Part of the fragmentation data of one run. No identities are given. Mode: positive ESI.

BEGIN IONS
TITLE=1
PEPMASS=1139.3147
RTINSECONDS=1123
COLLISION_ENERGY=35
443.7414 38
459.3405 35
531.9503 35
1028.6445 29
1053.7129 35
1078.2466 30
1081.6528 999
1112.0131 39
1112.9111 53
1114.9658 114
1116.8938 32
1118.5801 122
1121.5616 374
1122.3993 155
END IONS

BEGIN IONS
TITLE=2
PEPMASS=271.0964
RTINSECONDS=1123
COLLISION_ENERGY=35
115.1004 45
130.1509 22
189.1632 25
194.1591 36
225.0412 999
240.1335 28
END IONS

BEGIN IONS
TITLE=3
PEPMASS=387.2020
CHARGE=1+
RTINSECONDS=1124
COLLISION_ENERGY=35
146.9998 37
149.1885 71
163.1792 39
171.1253 63
188.2161 58
207.1275 999
224.9558 499
256.1924 67
301.0826 38
343.1176 68
351.1822 132
368.2650 212
369.1935 541
378.2212 81
END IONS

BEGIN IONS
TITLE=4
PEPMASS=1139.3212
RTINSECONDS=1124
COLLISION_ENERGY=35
419.3433 27
821.4897 28
1010.5654 51
1053.6783 56
1081.6323 999
1092.7292 63
1106.6206 101
1110.9404 104
1111.8685 31
1112.9775 110
1119.3473 103
1121.7676 364
1122.6667 414
1124.6479 36
END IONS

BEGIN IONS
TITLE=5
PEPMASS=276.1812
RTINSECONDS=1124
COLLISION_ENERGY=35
116.0778 97
134.1123 647
212.2456 444
230.1694 86
258.1502 999
END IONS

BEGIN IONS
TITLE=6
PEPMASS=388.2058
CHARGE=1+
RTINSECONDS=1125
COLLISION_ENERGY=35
189.2064 151
194.1772 808
198.9420 118
207.1411 244
208.1685 359
212.0986 355
257.3062 130
296.1066 117
298.9663 99
342.2621 171
352.1463 210
370.1688 999
371.2900 712
379.4389 146
END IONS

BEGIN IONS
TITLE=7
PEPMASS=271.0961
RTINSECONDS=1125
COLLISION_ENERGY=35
115.1329 45
130.0445 25
194.1273 45
212.2151 26
224.2390 69
225.0871 999
240.0490 25
END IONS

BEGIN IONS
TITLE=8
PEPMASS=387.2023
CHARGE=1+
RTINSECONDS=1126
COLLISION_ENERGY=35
171.0515 119
189.1970 86
199.1629 221
203.2529 194
207.0760 723
225.2708 310
256.1301 115
265.2990 70
327.2189 67
343.1345 452
351.2508 203
369.1627 999
370.2029 69
378.1525 122
END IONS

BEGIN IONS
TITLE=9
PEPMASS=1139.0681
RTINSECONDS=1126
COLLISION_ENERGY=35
495.4066 45
539.3539 25
726.5086 20
814.2068 25
832.5149 21
914.5225 51
982.6636 30
1081.5547 999
1110.1831 60
1111.1012 65
1111.7544 23
1121.5199 349
1122.9355 28
END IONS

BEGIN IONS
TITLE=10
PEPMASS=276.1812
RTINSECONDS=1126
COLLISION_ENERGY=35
116.1331 128
134.0926 787
212.1406 595
230.2527 111
258.1490 999
END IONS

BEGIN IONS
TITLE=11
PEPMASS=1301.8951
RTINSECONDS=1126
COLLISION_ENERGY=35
1085.5537 154
1229.0933 410
1239.7587 223
1245.5139 219
1251.9213 293
1252.8999 370
1261.2371 287
1262.0637 161
1263.3386 218
1267.9419 223
1271.7417 999
1272.8169 689
1275.0013 157
1280.8567 299
END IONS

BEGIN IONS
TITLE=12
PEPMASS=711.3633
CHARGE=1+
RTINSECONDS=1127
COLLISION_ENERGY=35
222.1507 285
293.2304 999
310.3878 34
490.4361 27
513.3634 88
531.3178 849
547.2135 33
693.3079 102
694.3417 82
END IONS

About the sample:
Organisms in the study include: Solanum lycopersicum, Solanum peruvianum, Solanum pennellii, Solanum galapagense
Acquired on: LTQ-FT (Thermo Fisher Scientific)
This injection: organism: Solanum pennellii; tissue: fruit; cultivar: LA0716
Project: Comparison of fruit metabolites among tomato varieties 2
